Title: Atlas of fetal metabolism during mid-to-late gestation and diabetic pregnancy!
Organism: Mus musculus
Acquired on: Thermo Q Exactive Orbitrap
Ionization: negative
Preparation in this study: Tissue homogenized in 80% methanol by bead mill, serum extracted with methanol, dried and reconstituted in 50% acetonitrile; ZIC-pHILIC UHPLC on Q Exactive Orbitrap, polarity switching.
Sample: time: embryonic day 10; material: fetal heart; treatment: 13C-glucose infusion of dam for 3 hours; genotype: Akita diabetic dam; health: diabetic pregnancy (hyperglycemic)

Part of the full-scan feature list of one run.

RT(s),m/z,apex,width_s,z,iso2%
395,247.0811,4.2e4,68,-,-
395,163.8386,4.2e4,35,-,-
395,332.9143,4.1e4,13,-,-
395,166.0164,4.0e4,23,-,-
395,208.0600,3.9e4,25,-,-
395,196.0599,3.9e4,19,-,-
395,214.0707,3.7e4,19,-,-
395,221.0654,3.4e4,19,-,-
395,154.8790,3.2e4,13,-,-
395,358.1245,3.2e4,32,-,-
395,163.0136,3.1e4,19,-,-
395,145.0238,3.1e4,13,-,-
395,314.9041,3.1e4,16,-,-
395,227.0549,2.6e4,35,-,-
395,180.0287,2.6e4,35,-,-
395,317.1074,2.2e4,13,-,-
398,225.0642,3.4e5,29,-,-
398,178.0705,2.5e5,16,-,-
398,132.9447,2.5e5,35,-,-
398,196.0635,2.3e5,38,-,-
398,210.9999,2.1e5,16,-,-
398,406.1271,2.0e5,16,-,-
398,205.0739,1.5e5,16,-,-
398,146.8650,1.5e5,35,-,-
398,96.9206,1.4e5,22,-,-
398,144.8680,1.3e5,35,-,-
398,282.1182,1.3e5,19,-,-
398,252.9403,9.1e4,29,-,-
398,134.9417,7.8e4,32,-,-
398,174.9454,6.1e4,13,-,-
398,110.8973,5.8e4,35,-,-
398,198.9528,5.5e4,29,-,-
398,205.5380,5.5e4,13,-,-
398,217.0129,4.6e4,23,-,-
398,148.8621,4.5e4,29,-,-
398,207.0661,4.4e4,26,-,-
398,271.1178,4.3e4,19,-,-
398,167.0103,4.2e4,19,-,-
398,188.0451,4.1e4,13,-,-
398,191.0658,4.1e4,23,-,-
